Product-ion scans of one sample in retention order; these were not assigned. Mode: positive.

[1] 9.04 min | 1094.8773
{"mzs": [301.217, 367.338, 369.351, 391.286, 669.557, 704.593, 1094.870], "intensities": [87, 57, 999, 55, 457, 403, 372]}

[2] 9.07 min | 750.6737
{"mzs": [88.113, 301.218, 369.351, 397.383, 709.379, 715.597, 750.666], "intensities": [236, 36, 287, 796, 754, 60, 999]}

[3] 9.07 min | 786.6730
{"mzs": [88.113, 100.113, 102.128, 184.073, 357.168, 369.354, 768.657, 784.076, 786.666], "intensities": [31, 49, 80, 758, 43, 70, 38, 39, 999]}

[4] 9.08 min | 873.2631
{"mzs": [277.215, 577.521, 597.471, 599.483, 786.594, 855.689, 855.732, 856.688, 856.721, 873.270], "intensities": [141, 87, 95, 95, 315, 174, 554, 99, 341, 999]}

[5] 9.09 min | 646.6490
{"mzs": [147.117, 161.133, 264.269, 277.217, 282.278, 367.337, 368.340, 369.352, 370.356, 646.646], "intensities": [55, 48, 301, 58, 54, 86, 91, 733, 999, 833]}

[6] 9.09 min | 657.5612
{"mzs": [147.119, 161.131, 367.331, 369.350, 370.355, 468.411, 622.566, 622.600, 657.557], "intensities": [45, 48, 81, 999, 679, 45, 280, 47, 525]}

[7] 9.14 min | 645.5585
{"mzs": [147.117, 277.214, 367.336, 369.351, 645.556], "intensities": [48, 51, 104, 999, 810]}

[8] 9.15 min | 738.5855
{"mzs": [59.063, 301.216, 303.233, 367.334, 369.352, 370.354, 371.355, 451.303, 703.545, 721.578], "intensities": [57, 61, 63, 75, 957, 141, 71, 66, 999, 56]}

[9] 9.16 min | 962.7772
{"mzs": [339.290, 601.515, 623.505, 625.515, 627.528, 645.482, 647.500, 927.740, 945.750, 962.772], "intensities": [28, 512, 62, 184, 48, 57, 37, 630, 32, 999]}

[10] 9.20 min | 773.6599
{"mzs": [88.113, 89.115, 184.074, 345.212, 369.352, 370.357, 612.884, 686.556, 688.579, 773.660], "intensities": [131, 10, 20, 14, 72, 19, 10, 41, 17, 999]}

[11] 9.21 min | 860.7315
{"mzs": [277.217, 549.488, 561.449, 587.466, 589.479, 615.496, 843.705, 860.728], "intensities": [124, 233, 92, 389, 227, 163, 999, 561]}

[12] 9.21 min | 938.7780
{"mzs": [575.500, 576.505, 577.511, 601.517, 603.533, 621.482, 623.502, 647.501, 903.739, 938.775], "intensities": [116, 54, 86, 456, 160, 104, 89, 79, 999, 815]}

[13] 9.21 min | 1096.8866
{"mzs": [303.231, 367.335, 369.351, 391.282, 671.574, 706.612, 1096.883], "intensities": [82, 96, 999, 112, 565, 420, 283]}

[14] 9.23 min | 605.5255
{"mzs": [203.179, 229.193, 237.186, 289.222, 303.243, 369.356, 507.337, 569.443, 587.448, 605.526], "intensities": [46, 31, 80, 28, 35, 477, 30, 68, 78, 999]}

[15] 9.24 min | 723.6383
{"mzs": [59.063, 233.227, 259.239, 287.274, 369.351, 370.354, 371.366, 578.522, 706.558, 723.635], "intensities": [130, 21, 25, 22, 172, 115, 41, 32, 24, 999]}

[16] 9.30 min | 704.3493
{"mzs": [301.215, 319.226, 369.351, 640.628, 687.568], "intensities": [53, 291, 999, 55, 407]}

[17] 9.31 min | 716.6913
{"mzs": [59.063, 88.113, 319.226, 369.354, 381.347, 383.370, 699.510, 699.539, 699.571, 716.690], "intensities": [251, 12, 20, 24, 50, 67, 19, 13, 47, 999]}

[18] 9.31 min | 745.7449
{"mzs": [88.114, 383.366, 384.368, 745.738], "intensities": [788, 39, 67, 999]}

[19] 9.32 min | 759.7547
{"mzs": [102.129, 184.073, 185.077, 699.588, 759.754], "intensities": [999, 362, 57, 92, 774]}

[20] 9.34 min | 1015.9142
{"mzs": [161.132, 350.343, 369.351, 573.480, 577.516, 599.495, 645.563, 647.572, 980.773, 1015.915], "intensities": [8, 9, 165, 9, 15, 12, 8, 21, 17, 999]}

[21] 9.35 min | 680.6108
{"mzs": [295.227, 365.318, 369.351, 383.330, 551.328, 607.387, 662.670, 663.456, 663.565, 680.618], "intensities": [40, 26, 234, 127, 15, 19, 36, 53, 111, 999]}

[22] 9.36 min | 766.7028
{"mzs": [88.114, 102.129, 369.351], "intensities": [472, 999, 60]}

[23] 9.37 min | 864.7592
{"mzs": [261.219, 551.503, 552.504, 573.488, 590.483, 591.492, 811.728, 829.725, 847.725, 864.757], "intensities": [54, 243, 73, 263, 112, 214, 55, 552, 518, 999]}

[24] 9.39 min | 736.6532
{"mzs": [179.000, 319.229, 369.351, 398.382, 431.275, 577.529, 687.571, 701.581, 719.596, 736.654], "intensities": [63, 72, 872, 100, 70, 94, 96, 310, 114, 999]}

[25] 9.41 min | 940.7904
{"mzs": [577.518, 578.520, 579.523, 603.534, 623.501, 649.517, 905.756, 940.791], "intensities": [198, 76, 68, 325, 148, 142, 999, 671]}

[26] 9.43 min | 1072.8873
{"mzs": [295.227, 296.231, 367.336, 369.352, 370.356, 371.359, 663.570, 664.574, 665.578, 1072.877], "intensities": [439, 330, 172, 887, 653, 179, 315, 999, 982, 905]}

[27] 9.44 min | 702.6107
{"mzs": [319.233, 320.233, 355.078, 369.351, 381.349, 383.369, 384.367, 398.388, 685.592, 687.576], "intensities": [128, 89, 65, 645, 94, 999, 68, 78, 387, 68]}

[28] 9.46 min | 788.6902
{"mzs": [102.129, 184.074, 491.400, 575.501, 771.634, 788.687], "intensities": [249, 36, 18, 13, 18, 999]}

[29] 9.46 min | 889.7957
{"mzs": [277.216, 278.221, 577.518, 578.522, 589.481, 590.485, 615.498, 616.501, 872.739], "intensities": [111, 47, 134, 272, 135, 238, 163, 358, 999]}

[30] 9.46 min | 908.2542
{"mzs": [355.070, 430.087, 578.502, 578.529, 589.477, 590.486, 605.621, 872.755, 889.808, 908.256], "intensities": [81, 63, 56, 156, 113, 56, 70, 63, 106, 999]}

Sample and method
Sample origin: Rattus norvegicus
Feeding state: Fast
Material: plasma
Method: reversed phase LC-QTOF
Time: 52 weeks of diet
Treatment: caloric restriction 40%
Genotype: low capacity runner
Title: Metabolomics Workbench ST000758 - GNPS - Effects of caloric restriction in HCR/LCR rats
